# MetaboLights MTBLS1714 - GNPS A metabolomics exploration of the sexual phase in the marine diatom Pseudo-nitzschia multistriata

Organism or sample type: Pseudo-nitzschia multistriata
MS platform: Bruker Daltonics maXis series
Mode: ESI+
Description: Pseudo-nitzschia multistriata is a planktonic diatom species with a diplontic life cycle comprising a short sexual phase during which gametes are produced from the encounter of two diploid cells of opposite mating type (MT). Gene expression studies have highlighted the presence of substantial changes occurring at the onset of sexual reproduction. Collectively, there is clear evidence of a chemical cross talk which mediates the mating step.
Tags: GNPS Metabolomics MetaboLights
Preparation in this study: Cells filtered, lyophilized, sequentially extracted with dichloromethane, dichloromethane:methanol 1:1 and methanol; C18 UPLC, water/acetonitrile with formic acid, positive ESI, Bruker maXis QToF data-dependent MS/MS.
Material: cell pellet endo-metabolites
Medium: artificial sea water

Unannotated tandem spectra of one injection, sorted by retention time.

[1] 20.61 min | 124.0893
<moz>83.0605 106.0660 107.0728 122.0971 124.0875</moz>
<h>5 4 3 41 100</h>

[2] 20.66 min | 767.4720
<moz>90.9769 158.9647 198.9737 226.9519 362.9254 430.9156 489.2489 765.4666 767.4712</moz>
<h>7 4 4 18 7 4 6 5 100</h>

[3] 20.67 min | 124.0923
<moz>82.0649 83.0604 106.0651 122.0967</moz>
<h>9 18 8 100</h>

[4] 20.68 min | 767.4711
<moz>90.9768 195.0031 198.9745 226.9521 362.9276 489.2450 765.4646 767.4710</moz>
<h>6 3 3 17 5 4 5 100</h>

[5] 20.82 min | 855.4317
<moz>270.9868 855.4308</moz>
<h>5 100</h>

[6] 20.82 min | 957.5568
<moz>97.0281 226.9534 655.3305 957.5571</moz>
<h>3 4 3 100</h>

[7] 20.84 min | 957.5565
<moz>655.3322 957.5559</moz>
<h>3 100</h>

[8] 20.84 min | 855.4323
<moz>329.0275 855.4316</moz>
<h>4 100</h>

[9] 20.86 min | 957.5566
<moz>957.5556</moz>
<h>100</h>

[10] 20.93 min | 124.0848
<moz>82.0651 83.0605 106.0653 122.0970 124.0873</moz>
<h>3 6 3 54 100</h>

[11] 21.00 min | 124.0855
<moz>83.0603 106.0656 107.0728 122.0968 124.0873</moz>
<h>4 2 3 43 100</h>

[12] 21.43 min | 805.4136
<moz>90.9769 226.9521 805.4141</moz>
<h>6 12 100</h>

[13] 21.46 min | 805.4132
<moz>226.9521 329.0257 805.4137</moz>
<h>13 4 100</h>

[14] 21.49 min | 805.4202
<moz>90.9772 226.9524 805.4135</moz>
<h>5 12 100</h>

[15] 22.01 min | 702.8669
<moz>90.9765 158.9644 226.9517 227.9546 294.9390 362.9262 430.9138</moz>
<h>30 6 100 5 11 23 7</h>

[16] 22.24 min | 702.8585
<moz>90.9768 158.9644 226.9518 227.9551 294.9391 362.9263 430.9142</moz>
<h>38 8 100 4 7 23 11</h>

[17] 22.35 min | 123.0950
<moz>62.9291 64.9275 77.0387 79.0545 82.0650 83.0604 106.0657 107.0734 121.0888 123.0919</moz>
<h>19 9 10 7 5 10 9 7 6 100</h>

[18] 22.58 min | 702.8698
<moz>90.9768 158.9649 226.9521 227.9550 294.9404 362.9269 430.9131</moz>
<h>32 8 100 3 13 21 7</h>

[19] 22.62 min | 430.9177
<moz>90.9767 158.9643 226.9517 227.9559 429.3190</moz>
<h>69 88 100 4 31</h>

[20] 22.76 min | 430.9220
<moz>90.9768 158.9643 226.9521 227.9560 429.3195</moz>
<h>68 92 100 5 26</h>

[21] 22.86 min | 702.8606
<moz>90.9766 158.9647 226.9516 227.9553 294.9395 362.9264 430.9148</moz>
<h>37 7 100 4 13 29 8</h>

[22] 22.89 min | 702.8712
<moz>90.9769 158.9647 226.9522 227.9560 294.9393 362.9278 430.9159</moz>
<h>33 7 100 3 7 31 7</h>

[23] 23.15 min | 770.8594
<moz>90.9768 158.9646 226.9517 227.9556 294.9398 362.9263 430.9142</moz>
<h>51 11 100 5 11 50 29</h>

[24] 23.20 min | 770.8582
<moz>90.9769 158.9647 226.9518 227.9557 294.9386 362.9271 430.9140 498.9030</moz>
<h>50 9 100 4 9 44 16 4</h>

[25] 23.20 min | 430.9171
<moz>90.9768 158.9642 226.9520 227.9557 429.3194</moz>
<h>64 86 100 4 26</h>

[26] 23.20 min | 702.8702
<moz>90.9768 158.9646 226.9520 227.9553 294.9390 362.9272 430.9149</moz>
<h>39 9 100 4 7 26 8</h>

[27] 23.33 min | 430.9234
<moz>90.9770 158.9646 226.9524 227.9560 429.3192</moz>
<h>51 74 100 3 27</h>

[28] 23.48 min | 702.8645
<moz>90.9769 158.9644 226.9519 227.9552 294.9401 362.9269 430.9135</moz>
<h>38 8 100 3 10 27 8</h>

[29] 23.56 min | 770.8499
<moz>90.9769 158.9647 226.9520 227.9547 294.9394 362.9267 430.9145</moz>
<h>47 13 100 5 12 41 22</h>

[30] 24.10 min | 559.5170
<moz>559.5182</moz>
<h>100</h>

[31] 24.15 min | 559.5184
<moz>559.5176</moz>
<h>100</h>

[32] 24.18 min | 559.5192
<moz>559.3794 559.5173</moz>
<h>4 100</h>

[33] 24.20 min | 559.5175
<moz>559.5177</moz>
<h>100</h>

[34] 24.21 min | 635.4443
<moz>90.9768 158.9645 226.9519 227.9553 294.9404 362.9270 633.4564 635.4436</moz>
<h>25 6 100 4 6 9 7 14</h>

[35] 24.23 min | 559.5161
<moz>559.5180</moz>
<h>100</h>

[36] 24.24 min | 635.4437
<moz>90.9769 158.9646 226.9519 362.9266 579.3816 633.4536 635.4428</moz>
<h>28 8 100 13 4 7 14</h>

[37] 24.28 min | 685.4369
<moz>685.4362</moz>
<h>100</h>

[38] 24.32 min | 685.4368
<moz>685.4361</moz>
<h>100</h>

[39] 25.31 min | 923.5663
<moz>226.9517 508.1854 522.2035 523.2073 537.2265 538.2300 613.2429 614.2456 645.2692 646.2720 647.2768 923.5661</moz>
<h>4 7 18 8 36 11 16 7 45 20 6 100</h>

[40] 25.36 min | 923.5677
<moz>226.9523 508.1864 509.1928 522.2019 523.2072 536.2194 537.2269 538.2304 539.2316 613.2430 614.2435 645.2697 646.2717 647.2777 923.5665</moz>
<h>5 9 4 23 6 3 44 16 4 11 4 49 23 5 100</h>

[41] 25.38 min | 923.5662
<moz>226.9546 507.1773 508.1861 509.1923 522.2024 523.2062 537.2259 538.2282 613.2422 614.2458 645.2683 646.2729 647.2732 923.5657</moz>
<h>3 3 6 4 17 7 38 15 15 6 52 20 4 100</h>

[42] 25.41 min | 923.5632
<moz>90.9770 507.1761 508.1858 522.2033 523.2059 537.2266 538.2309 613.2416 614.2454 645.2683 646.2723 647.2729 923.5654</moz>
<h>3 3 7 15 8 35 11 11 5 51 20 4 100</h>

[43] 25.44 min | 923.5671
<moz>508.1862 509.1897 522.2040 523.2087 536.2191 537.2267 538.2299 613.2430 614.2469 645.2682 646.2716 647.2738 923.5658</moz>
<h>8 3 19 8 3 38 14 9 5 55 21 5 100</h>

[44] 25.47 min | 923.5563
<moz>508.1855 522.2026 523.2063 537.2247 538.2284 613.2420 614.2464 645.2670 646.2713 647.2750 923.5650</moz>
<h>6 14 7 35 9 11 4 48 22 4 100</h>

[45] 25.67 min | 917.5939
<moz>420.2304 447.2179 465.2286 466.2315 479.2441 488.2202 491.2078 492.2112 503.2442 504.2476 521.2548 579.2609 607.2557 639.2819 640.2845 885.5538 886.5551 887.5602</moz>
<h>23 19 94 29 31 19 49 18 100 36 21 19 20 66 26 90 55 16</h>

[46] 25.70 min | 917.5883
<moz>420.2313 447.2188 465.2288 466.2324 479.2437 488.2209 491.2080 492.2119 503.2446 504.2480 521.2557 579.2607 607.2550 639.2823 640.2845 885.5539 886.5568 917.5794</moz>
<h>18 14 73 23 23 15 40 16 75 27 15 14 18 51 19 70 41 100</h>

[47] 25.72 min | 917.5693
<moz>420.2303 447.2177 465.2287 466.2321 479.2438 488.2203 491.2081 492.2124 503.2443 504.2484 521.2545 579.2607 607.2546 639.2819 640.2840 885.5530 886.5562 917.5792</moz>
<h>15 14 57 19 18 13 30 12 63 24 12 14 15 48 22 64 37 100</h>

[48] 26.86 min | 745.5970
<moz>226.9519 745.5961</moz>
<h>5 100</h>

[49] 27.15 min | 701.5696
<moz>90.9767 158.9651 226.9519 294.9389 362.9271 430.9149 701.5695</moz>
<h>22 6 100 10 20 5 56</h>

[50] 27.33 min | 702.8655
<moz>90.9768 158.9643 226.9520 227.9548 294.9395 362.9265 430.9149 498.8990</moz>
<h>37 8 100 4 13 19 8 2</h>

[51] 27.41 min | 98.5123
<moz>55.9345 57.9348 59.9302 68.9938 72.9371 74.9373 77.9988 78.9992 81.9376 82.9966 83.9968 86.0064 87.0042 88.0045 89.0021 90.9472 96.0097 97.0099</moz>
<h>12 11 5 5 35 4 45 12 25 16 4 4 100 29 9 5 22 20</h>

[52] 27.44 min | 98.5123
<moz>55.9345 57.9346 59.9305 68.9934 72.9371 77.0009 77.9988 78.9991 79.9961 81.9375 82.9964 86.0065 87.0041 88.0044 89.0020 90.9477 96.0093 97.0096</moz>
<h>8 5 2 4 47 2 44 8 3 23 22 6 100 16 3 3 19 10</h>

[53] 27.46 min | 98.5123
<moz>55.9346 57.9347 68.9935 72.9371 77.0010 77.9989 78.9992 81.9376 82.9966 83.9968 86.0067 87.0041 88.0043 89.0021 90.9474 96.0094 96.9999 97.0098</moz>
<h>4 2 7 29 3 56 6 16 26 2 4 100 12 3 2 17 5 9</h>

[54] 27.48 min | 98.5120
<moz>55.9344 68.9936 72.9373 77.0015 77.9988 78.9989 79.9969 81.9377 82.9967 83.9968 86.0065 87.0041 88.0045 89.0022 90.9485 96.0097 97.0001 97.0095</moz>
<h>4 8 25 2 58 4 2 12 28 2 4 100 8 3 2 19 4 5</h>

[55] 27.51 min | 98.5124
<moz>55.9346 68.9936 70.9418 72.9374 77.0011 77.9989 78.9992 81.9377 82.9967 83.9975 86.0068 87.0043 88.0045 89.0019 90.9480 96.0095 96.9998 97.0097</moz>
<h>4 10 2 26 3 53 4 16 26 1 6 100 7 2 1 17 4 3</h>

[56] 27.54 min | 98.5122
<moz>55.9345 57.9351 68.9936 72.9371 77.0011 77.9988 78.9991 79.9418 81.9374 81.9994 82.9966 86.0067 87.0041 88.0043 89.0023 96.0096 96.9998 97.0095</moz>
<h>4 1 10 24 2 56 2 1 14 1 26 6 100 6 1 17 5 5</h>

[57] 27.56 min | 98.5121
<moz>55.9343 68.9936 72.9371 77.0015 77.9988 78.9993 81.9374 81.9989 82.9967 83.9969 86.0066 87.0041 88.0045 90.9479 95.9531 96.0095 97.0001 97.0096</moz>
<h>4 8 28 2 61 2 14 2 27 2 5 100 6 2 1 15 5 4</h>

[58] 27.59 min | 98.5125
<moz>55.9342 68.9935 70.9421 72.9371 77.0012 77.9987 78.9991 81.9374 81.9993 82.9964 86.0061 87.0040 88.0045 89.0023 90.9477 96.0093 96.9997 97.0096</moz>
<h>4 6 2 26 3 52 5 15 1 24 4 100 5 2 3 19 5 2</h>

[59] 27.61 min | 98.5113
<moz>55.9342 68.9932 70.9420 72.9368 77.0008 77.9984 78.9987 81.9373 81.9988 82.9962 83.9968 86.0061 87.0037 88.0041 90.9472 96.0090 96.9994 97.0091</moz>
<h>5 7 1 27 3 53 2 12 1 26 1 5 100 5 1 17 4 2</h>

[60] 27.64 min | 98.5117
<moz>55.9342 68.9935 70.9420 72.9370 77.0012 77.9987 78.9991 81.9373 81.9996 82.9966 86.0064 87.0040 88.0049 90.9480 95.0116 96.0093 97.0000 97.0095</moz>
<h>5 7 2 29 3 49 3 15 1 23 6 100 4 2 1 17 2 3</h>
